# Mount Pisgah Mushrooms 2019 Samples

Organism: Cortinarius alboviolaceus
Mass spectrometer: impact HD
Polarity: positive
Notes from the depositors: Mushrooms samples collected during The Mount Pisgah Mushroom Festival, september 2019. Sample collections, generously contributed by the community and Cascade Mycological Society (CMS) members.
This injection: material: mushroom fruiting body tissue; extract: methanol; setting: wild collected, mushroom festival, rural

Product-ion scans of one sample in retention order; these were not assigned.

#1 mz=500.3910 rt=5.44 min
productMz = [500.3911, 498.3748, 483.3834, 482.3790, 480.3638, 238.1387, 237.1374, 236.1336, 144.0787];
rel_int = [50, 32, 3, 10, 7, 2, 11, 100, 6];

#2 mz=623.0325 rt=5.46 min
productMz = [623.0319, 558.0171, 541.0077, 540.0040, 477.9850, 475.9898, 457.9825, 455.9848, 416.9535, 415.9671, 413.9693, 393.9638, 353.9479, 351.9482, 331.9444, 289.9304, 269.9244];
rel_int = [100, 26, 7, 73, 28, 16, 4, 12, 4, 9, 9, 15, 5, 5, 8, 5, 5];

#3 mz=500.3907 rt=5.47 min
productMz = [500.3900, 498.3746, 483.3815, 482.3809, 481.3701, 480.3650, 237.1363, 236.1339, 144.0790];
rel_int = [38, 46, 4, 7, 3, 10, 13, 100, 5];

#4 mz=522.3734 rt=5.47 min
productMz = [522.3721, 520.3602, 463.2936, 461.2818, 436.3055, 435.3014, 434.2889, 433.2863, 420.3110, 419.3067, 418.2974, 417.2929, 177.0357];
rel_int = [11, 18, 2, 4, 18, 56, 32, 100, 3, 11, 3, 15, 3];

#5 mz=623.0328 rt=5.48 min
productMz = [623.0323, 558.0155, 541.0059, 540.0038, 477.9855, 475.9903, 457.9797, 455.9846, 415.9673, 413.9686, 395.9606, 393.9635, 353.9462, 351.9519, 331.9447, 329.9456, 289.9317];
rel_int = [100, 32, 12, 89, 39, 17, 6, 15, 10, 12, 4, 22, 4, 10, 14, 6, 8];

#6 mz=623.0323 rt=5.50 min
productMz = [623.0324, 558.0162, 541.0068, 540.0043, 477.9842, 475.9896, 457.9800, 455.9822, 415.9675, 413.9725, 393.9643, 351.9543, 331.9439, 290.9143, 289.9305, 287.9319];
rel_int = [100, 24, 10, 82, 33, 14, 6, 14, 10, 10, 12, 3, 8, 4, 4, 3];

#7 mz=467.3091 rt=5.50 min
productMz = [467.3083, 465.2911, 452.4726, 452.2628, 451.4574, 449.2999, 438.2527, 424.2835, 408.2054, 397.4087, 381.3836, 380.3796, 356.1789, 355.2717, 270.1166, 269.1343, 236.1360, 228.0894, 187.0523, 184.9610, 95.0551, 91.0263, 72.0502];
rel_int = [100, 8, 2, 1, 8, 4, 1, 1, 2, 1, 4, 23, 1, 2, 1, 1, 2, 1, 1, 1, 1, 1, 2];

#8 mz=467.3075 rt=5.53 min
productMz = [467.3103, 465.2881, 464.2780, 452.4585, 451.4581, 451.2630, 447.2885, 397.4053, 381.3828, 380.3820, 337.1944, 319.1819, 295.1374, 174.9768, 151.1238, 121.0386, 72.0509];
rel_int = [62, 45, 6, 11, 36, 6, 9, 8, 28, 100, 9, 5, 5, 8, 5, 5, 10];

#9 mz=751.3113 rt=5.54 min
productMz = [751.3105, 633.2413, 630.2743, 629.2735, 570.2529, 569.2502, 527.2415, 512.2119, 511.2062, 509.2283, 481.2170, 452.1861, 451.1829, 421.1941, 407.1934, 364.1493, 363.1487, 339.1875, 303.1240, 297.1737, 281.1390, 279.1619, 239.1271, 222.1194, 221.1156, 193.0833, 171.0196, 131.0234];
rel_int = [15, 6, 13, 26, 10, 22, 6, 31, 84, 7, 7, 36, 100, 6, 14, 8, 23, 10, 29, 16, 7, 18, 20, 12, 63, 6, 14, 15];

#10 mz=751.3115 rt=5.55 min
productMz = [751.3065, 630.2738, 629.2723, 570.2496, 569.2476, 527.2381, 512.2107, 511.2061, 509.2260, 481.2134, 452.1869, 451.1816, 407.1911, 363.1478, 339.1866, 304.1253, 303.1234, 297.1721, 279.1620, 239.1277, 222.1194, 221.1159, 206.0903, 193.0835, 179.0651, 171.0212, 131.0248, 129.0455];
rel_int = [10, 15, 23, 9, 19, 7, 27, 78, 7, 7, 29, 100, 14, 20, 10, 8, 34, 18, 29, 19, 16, 82, 13, 7, 9, 7, 20, 8];

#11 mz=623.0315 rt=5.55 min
productMz = [623.0311, 559.0217, 558.0146, 541.0067, 540.0041, 477.9845, 475.9867, 457.9772, 455.9832, 415.9661, 413.9663, 393.9614, 373.9580, 353.9477, 351.9492, 331.9416, 289.9303];
rel_int = [100, 5, 29, 8, 94, 33, 17, 7, 15, 12, 9, 21, 4, 4, 6, 8, 6];

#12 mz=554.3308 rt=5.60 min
productMz = [536.3168, 338.2665, 337.2631, 292.0899, 274.0779, 228.0702, 201.0396, 200.0367, 194.0822, 183.0282, 182.0247, 156.0425, 155.0301, 154.0275, 148.0731, 136.0150, 124.0135, 102.0264, 98.9796];
rel_int = [3, 2, 10, 5, 8, 2, 11, 100, 4, 6, 64, 2, 4, 46, 4, 17, 13, 2, 4];

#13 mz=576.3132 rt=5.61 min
productMz = [576.3125, 480.3142, 479.3123, 478.3097, 434.2912, 433.2867, 432.3027];
rel_int = [23, 6, 29, 100, 8, 26, 7];

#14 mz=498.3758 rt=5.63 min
productMz = [498.3753, 496.5160, 482.3781, 481.3674, 480.3637, 479.4902, 409.4200, 408.4152, 337.2645, 237.1362, 236.1334, 144.0783, 95.0581];
rel_int = [75, 5, 2, 5, 15, 8, 5, 15, 3, 14, 100, 8, 2];

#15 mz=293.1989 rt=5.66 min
productMz = [293.1976, 209.0987, 191.0871, 177.1077, 173.0756, 163.0900, 149.0733, 147.0573, 145.0782, 135.0928, 133.0408, 131.0612, 129.0450, 121.0755, 121.0396, 119.0592, 117.0443, 109.0383, 107.0583, 107.0216, 105.0416, 96.0237, 95.0570, 95.0206, 93.0409, 91.0251, 81.0394, 79.0238];
rel_int = [4, 16, 5, 4, 4, 28, 45, 6, 13, 6, 6, 16, 4, 11, 7, 6, 4, 9, 9, 15, 7, 5, 7, 100, 13, 10, 8, 7];

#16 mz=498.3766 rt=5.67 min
productMz = [498.3753, 496.5157, 496.3462, 496.3033, 495.3420, 482.3741, 481.3681, 480.4961, 480.3634, 479.4897, 409.4165, 408.4138, 238.1389, 237.1363, 236.1331, 144.0791];
rel_int = [84, 6, 3, 2, 2, 2, 6, 3, 15, 5, 4, 16, 2, 10, 100, 6];

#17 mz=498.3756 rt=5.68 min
productMz = [498.3748, 496.5164, 481.3680, 480.4978, 480.3637, 479.4890, 409.4176, 408.4140, 337.2622, 238.1371, 237.1362, 236.1333, 144.0787];
rel_int = [73, 7, 4, 3, 12, 7, 4, 19, 2, 3, 12, 100, 6];

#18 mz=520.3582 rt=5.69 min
productMz = [520.3587, 461.2807, 435.2996, 434.2875, 433.2875, 418.2960, 417.2903, 184.0523];
rel_int = [20, 4, 10, 27, 100, 4, 13, 4];

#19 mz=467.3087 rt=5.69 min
productMz = [467.3080, 465.2936, 451.4572, 449.2947, 392.3044, 391.2928, 381.3845, 381.3084, 380.3804, 265.1492, 237.1023, 236.1387, 235.1339, 232.1120, 197.1165, 183.0970, 176.0444, 175.0077, 149.0771, 133.0775, 97.0365];
rel_int = [100, 16, 11, 4, 4, 10, 5, 2, 31, 2, 3, 4, 3, 2, 3, 7, 3, 3, 2, 2, 3];

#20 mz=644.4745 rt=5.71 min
productMz = [644.4748, 642.4167, 641.3970, 641.3300, 627.4650, 626.4620, 532.3739, 483.3643, 475.3800, 474.3758, 457.3706, 456.3645, 437.1972, 408.2440, 406.2354, 388.2261, 334.1954, 333.1909, 277.1266, 275.1124, 247.1200, 237.1395, 236.1336, 208.0862, 195.0806, 189.0899, 162.0884, 144.0791];
rel_int = [100, 2, 4, 2, 5, 12, 2, 3, 11, 40, 2, 9, 3, 2, 22, 10, 2, 2, 5, 7, 3, 2, 18, 2, 3, 2, 2, 5];

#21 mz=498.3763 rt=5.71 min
productMz = [498.3755, 496.5157, 484.3937, 481.3703, 480.4963, 480.3642, 479.4866, 425.4370, 409.4164, 408.4122, 237.1368, 236.1336, 162.0890, 144.0797];
rel_int = [59, 6, 4, 3, 3, 13, 7, 2, 5, 16, 9, 100, 2, 3];

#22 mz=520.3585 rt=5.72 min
productMz = [520.3589, 438.3292, 437.3174, 435.3039, 434.2913, 433.2871, 421.3234, 418.2972, 417.2910, 174.1296];
rel_int = [15, 3, 31, 6, 29, 100, 7, 4, 15, 3];

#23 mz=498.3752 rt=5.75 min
productMz = [498.3743, 496.5183, 481.3658, 480.4905, 480.3650, 479.4862, 425.4486, 409.4177, 408.4147, 337.2631, 337.1939, 319.1805, 237.1380, 236.1341, 218.1217, 144.0768, 141.0485, 140.0438];
rel_int = [75, 12, 4, 5, 14, 8, 2, 7, 30, 3, 6, 2, 12, 100, 2, 2, 2, 2];

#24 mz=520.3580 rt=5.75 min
productMz = [520.3574, 518.3459, 517.3372, 461.2791, 437.3176, 436.2963, 435.2986, 434.2885, 433.2875, 418.2965, 417.2919, 337.2614, 184.0529, 104.0797];
rel_int = [25, 2, 3, 6, 8, 2, 11, 34, 100, 4, 20, 3, 4, 2];

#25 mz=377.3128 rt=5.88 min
productMz = [377.3119, 335.1788, 253.1785, 252.1706, 251.1668, 237.1503, 211.1308, 197.1125, 183.0963, 173.1125, 171.0951, 163.1248, 161.1129, 160.0997, 159.0945, 158.0826, 157.0791, 155.0629, 149.1092, 144.0696, 143.0626, 142.0555, 135.0920, 121.0760, 107.0584, 95.0565, 93.0408, 81.0396];
rel_int = [98, 5, 9, 6, 5, 4, 3, 8, 5, 4, 12, 3, 3, 12, 68, 16, 100, 6, 14, 4, 3, 8, 6, 4, 10, 3, 3, 3];

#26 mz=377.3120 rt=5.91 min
productMz = [377.3080, 375.2936, 375.2040, 311.1798, 293.2165, 293.1739, 252.1706, 251.1746, 250.1531, 249.1495, 235.1303, 222.1225, 209.1139, 197.1125, 183.0999, 171.0956, 160.0984, 159.0950, 158.0866, 157.0786, 152.0845, 149.1127, 142.0574, 121.0772, 95.0587, 91.0255, 71.0525, 69.0381];
rel_int = [55, 18, 6, 8, 6, 8, 7, 7, 14, 21, 9, 7, 9, 8, 7, 10, 11, 35, 9, 100, 7, 12, 9, 8, 10, 6, 7, 7];

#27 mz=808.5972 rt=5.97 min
productMz = [808.5953, 806.5754, 806.5194, 805.5530, 753.4908, 750.5250, 749.5193, 727.5159, 726.4974, 725.5019, 723.5262, 722.5304, 721.5260, 720.5264, 719.5211, 709.5084, 706.5380, 705.5369, 499.3825, 498.3718, 481.3464, 479.3445, 479.3053, 351.2308, 236.1343, 213.0359, 211.0758, 184.0541];
rel_int = [80, 16, 7, 6, 8, 8, 19, 23, 15, 29, 9, 56, 100, 6, 12, 6, 8, 8, 13, 17, 6, 11, 7, 5, 6, 7, 7, 14];

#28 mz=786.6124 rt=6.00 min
productMz = [786.6060, 784.6033, 784.5110, 783.5662, 783.4935, 773.5743, 772.5715, 768.6017, 767.5867, 766.5837, 751.6044, 750.5931, 749.5817, 748.5715, 629.4840, 628.4853, 599.5019, 512.3456, 498.2882, 497.2872, 474.3732, 453.3202, 452.3179, 451.3123, 333.2315, 325.2019, 236.1315, 184.0539];
rel_int = [34, 25, 21, 12, 13, 25, 41, 17, 9, 18, 15, 23, 9, 12, 13, 34, 10, 10, 9, 9, 37, 16, 22, 15, 14, 18, 14, 100];

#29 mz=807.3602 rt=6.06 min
productMz = [807.3613, 805.5452, 804.5594, 725.4964, 724.4827, 723.4855, 720.5216, 719.5135, 703.5128, 696.3032, 695.3091, 584.2531, 583.2499, 473.2048, 472.1940, 471.1948, 413.2550, 360.1389, 359.1394, 248.0801, 247.0787, 203.0871, 184.0561, 153.0283, 146.9643, 140.0459, 136.0228, 135.0171];
rel_int = [51, 4, 2, 10, 10, 32, 3, 12, 2, 6, 11, 9, 21, 4, 9, 44, 2, 15, 99, 10, 100, 2, 5, 3, 3, 2, 3, 41];

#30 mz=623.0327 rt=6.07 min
productMz = [623.0304, 558.0173, 541.0109, 540.0040, 478.9738, 477.9851, 475.9915, 455.9822, 415.9696, 413.9685, 393.9633, 351.9526, 331.9435, 289.9333];
rel_int = [100, 24, 11, 76, 4, 24, 14, 12, 9, 8, 16, 5, 7, 5];

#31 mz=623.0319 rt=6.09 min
productMz = [623.0323, 559.0176, 558.0140, 541.0027, 540.0037, 477.9856, 475.9920, 457.9793, 455.9814, 415.9661, 413.9698, 393.9631, 351.9499, 331.9440, 291.9250, 290.9149, 289.9310, 287.9355, 269.9230];
rel_int = [100, 4, 22, 10, 90, 30, 12, 6, 17, 7, 12, 18, 4, 12, 5, 5, 6, 4, 4];

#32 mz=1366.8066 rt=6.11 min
productMz = [735.5978, 734.5776, 574.5341, 573.5266, 572.5236, 555.5190, 554.5132, 536.4963, 325.1017, 282.2670, 163.0387];
rel_int = [3, 9, 6, 31, 100, 8, 26, 3, 2, 3, 6];

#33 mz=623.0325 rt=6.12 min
productMz = [623.0313, 558.0152, 541.0071, 540.0035, 477.9842, 475.9902, 457.9785, 455.9840, 415.9650, 413.9699, 393.9628, 351.9491, 333.9348, 331.9450, 289.9277, 287.9348];
rel_int = [100, 26, 10, 79, 27, 16, 5, 14, 10, 11, 20, 6, 4, 10, 6, 4];

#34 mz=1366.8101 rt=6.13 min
productMz = [734.5801, 639.6034, 575.5456, 574.5316, 573.5273, 572.5234, 555.5194, 554.5154, 537.5018, 536.5044, 520.3672, 325.0993, 314.2593, 163.0380];
rel_int = [6, 2, 3, 6, 37, 100, 13, 28, 2, 3, 2, 3, 3, 4];

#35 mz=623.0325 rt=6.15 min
productMz = [623.0315, 558.0131, 541.0074, 540.0040, 477.9861, 475.9882, 457.9808, 455.9833, 415.9653, 413.9711, 395.9570, 393.9633, 353.9473, 351.9531, 331.9441, 329.9470, 287.9300];
rel_int = [100, 28, 13, 94, 27, 16, 6, 15, 13, 11, 5, 13, 6, 6, 10, 6, 4];

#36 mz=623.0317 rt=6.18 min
productMz = [623.0323, 558.0143, 541.0046, 540.0043, 477.9842, 475.9890, 457.9793, 455.9837, 415.9660, 413.9721, 395.9567, 393.9629, 373.9584, 353.9468, 351.9551, 331.9451, 329.9473, 289.9312];
rel_int = [100, 22, 6, 83, 30, 14, 4, 15, 10, 9, 4, 20, 5, 5, 8, 12, 4, 5];

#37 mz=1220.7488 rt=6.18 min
productMz = [734.5776, 574.5342, 573.5295, 572.5233, 556.5305, 555.5161, 554.5132, 537.5079, 536.5048, 520.3557, 314.2597, 300.2852, 282.2667, 264.2592, 184.0548, 175.0176];
rel_int = [6, 11, 36, 100, 3, 16, 51, 2, 8, 2, 3, 2, 9, 2, 3, 2];

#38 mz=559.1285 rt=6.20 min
productMz = [559.1280, 557.3662, 557.3323, 556.2125, 498.3709, 469.3790, 461.2094, 365.0955, 357.0541, 329.0675, 301.0563, 299.0509, 286.9925, 284.9984, 267.1073, 255.1028, 237.0978, 223.0482, 81.0391];
rel_int = [100, 2, 3, 2, 2, 2, 3, 2, 3, 2, 4, 2, 4, 2, 2, 2, 2, 2, 3];

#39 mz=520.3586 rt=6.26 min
productMz = [520.3576, 517.4191, 517.3809, 461.2841, 435.2975, 434.2912, 433.2871, 417.2910, 174.9752, 133.9960];
rel_int = [21, 3, 5, 5, 5, 23, 100, 14, 4, 2];

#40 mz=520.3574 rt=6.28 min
productMz = [520.3566, 518.3839, 518.3452, 517.3862, 517.3377, 461.2884, 435.3018, 434.2917, 433.2860, 419.3059, 418.2972, 417.2892, 404.3163, 336.1801, 313.2625, 265.0897, 221.0620, 211.0747, 184.8677, 184.0515, 111.0500, 64.9448];
rel_int = [31, 5, 4, 4, 4, 3, 10, 27, 100, 5, 7, 21, 4, 3, 6, 5, 3, 4, 4, 9, 3, 4];

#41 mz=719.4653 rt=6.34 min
productMz = [719.4670, 717.4997, 717.4471, 623.4890, 622.4876, 621.4854, 621.4258, 602.5155, 601.5028, 600.5035, 599.5030, 577.5184, 576.5025, 575.5076, 461.1945, 457.2258, 437.1794, 338.2665, 337.2614, 263.2227, 245.2132, 192.9929, 153.0332, 151.1248, 120.9399, 97.0736, 95.0566, 81.0415];
rel_int = [56, 14, 19, 15, 45, 100, 6, 6, 10, 31, 66, 6, 10, 10, 7, 11, 12, 5, 11, 5, 8, 6, 6, 6, 25, 5, 13, 7];

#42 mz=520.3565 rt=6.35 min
productMz = [520.3613, 518.3796, 517.3721, 517.2208, 462.2886, 461.2908, 435.2918, 434.2885, 433.2861, 433.2059, 418.3008, 417.2955, 364.2749, 335.1696, 195.0816, 184.0529, 176.0465, 174.9782];
rel_int = [22, 3, 8, 3, 3, 6, 7, 32, 100, 3, 3, 18, 3, 3, 3, 10, 5, 3];

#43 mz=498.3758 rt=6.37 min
productMz = [498.3743, 496.5132, 496.3782, 496.3028, 495.3653, 495.3058, 482.3734, 481.3666, 480.4973, 480.3651, 479.4873, 409.4121, 409.2887, 408.4143, 369.1286, 337.2616, 295.1419, 267.1073, 237.1380, 236.1336, 184.9619, 163.1272, 162.0880, 154.9870, 140.0436, 109.0749, 95.0580, 81.0387];
rel_int = [74, 17, 3, 6, 2, 7, 4, 6, 4, 14, 17, 9, 2, 45, 2, 4, 3, 2, 7, 100, 2, 3, 3, 3, 5, 2, 3, 2];

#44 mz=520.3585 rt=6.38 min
productMz = [520.3588, 518.3892, 518.3251, 517.4254, 517.3668, 517.3221, 481.2456, 461.3459, 435.2978, 434.2876, 433.2860, 419.3018, 418.2929, 417.2909, 347.1370, 333.1941, 193.0611, 184.0532, 176.0421];
rel_int = [16, 3, 3, 3, 5, 3, 3, 3, 6, 28, 100, 3, 3, 11, 4, 3, 5, 6, 5];

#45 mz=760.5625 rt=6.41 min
productMz = [758.5953, 757.5002, 684.5540, 672.5294, 671.5244, 601.5117, 600.5081, 599.5037, 598.4917, 578.5214, 576.5011, 575.5037, 573.4930, 393.2890, 337.2700, 263.2222, 209.1015, 197.0603, 186.0562, 185.0557, 184.0528, 177.1424, 176.0451, 161.1124, 123.0146, 107.0580, 95.0576, 81.0408];
rel_int = [35, 7, 7, 34, 49, 19, 43, 84, 5, 7, 13, 39, 5, 5, 12, 10, 5, 5, 5, 7, 100, 6, 6, 10, 8, 6, 7, 7];

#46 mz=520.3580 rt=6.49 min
productMz = [520.3588, 518.3882, 517.3735, 517.3080, 435.3026, 434.2901, 433.2863, 418.2981, 417.2911, 307.1549, 296.1219, 295.1559, 237.0977, 193.0619, 184.0540, 137.0376, 104.0792];
rel_int = [15, 6, 8, 4, 10, 28, 100, 5, 16, 4, 4, 4, 5, 4, 10, 4, 7];

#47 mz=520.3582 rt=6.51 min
productMz = [520.3561, 517.4353, 435.3038, 434.2959, 433.2862, 418.2998, 417.2883, 251.1155, 184.0526, 123.0198];
rel_int = [22, 5, 10, 13, 100, 4, 16, 4, 8, 4];

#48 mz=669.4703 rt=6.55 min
productMz = [669.4720, 667.4512, 667.3047, 666.6038, 666.5004, 622.0356, 575.5007, 573.4858, 375.2445, 373.2210, 351.2472, 341.2018, 335.1776, 319.2131, 318.1991, 317.1988, 237.0942, 227.1045, 175.0135, 163.0496, 137.0335, 135.0936];
rel_int = [100, 6, 2, 2, 5, 2, 6, 2, 2, 2, 2, 2, 2, 2, 3, 13, 2, 2, 3, 2, 2, 2];

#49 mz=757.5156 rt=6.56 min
productMz = [754.5690, 671.5214, 661.4967, 656.5001, 601.5103, 600.5053, 599.5044, 576.5015, 575.4987, 573.4879, 437.1943, 415.2812, 337.2661, 313.2607, 285.2330, 263.2249, 246.2133, 185.0563, 184.0544, 175.1271, 163.1273, 162.0282, 133.0743, 123.0918, 109.0740, 107.0592, 95.0577, 93.0402];
rel_int = [7, 12, 5, 6, 12, 50, 100, 5, 13, 6, 6, 4, 12, 4, 5, 17, 4, 5, 52, 9, 6, 5, 4, 5, 5, 4, 5, 5];

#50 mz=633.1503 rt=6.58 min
productMz = [633.1492, 631.5403, 631.4728, 631.3657, 631.2765, 630.5863, 630.2581, 613.4646, 517.3833, 445.3603, 437.1817, 357.0597, 356.0550, 337.2675, 336.8841, 301.0424, 291.1491, 286.9981, 285.9998, 285.0058, 225.0389, 223.0682, 223.0448, 195.0780, 184.8663, 162.0245, 123.0161, 121.0736];
rel_int = [100, 2, 3, 1, 2, 1, 1, 1, 1, 1, 1, 2, 2, 2, 2, 1, 1, 1, 1, 1, 2, 1, 2, 1, 1, 2, 1, 1];

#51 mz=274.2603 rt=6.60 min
productMz = [274.2595, 272.2481, 256.2456, 203.0762, 191.0683, 106.0580, 88.0463];
rel_int = [100, 5, 12, 6, 5, 6, 5];
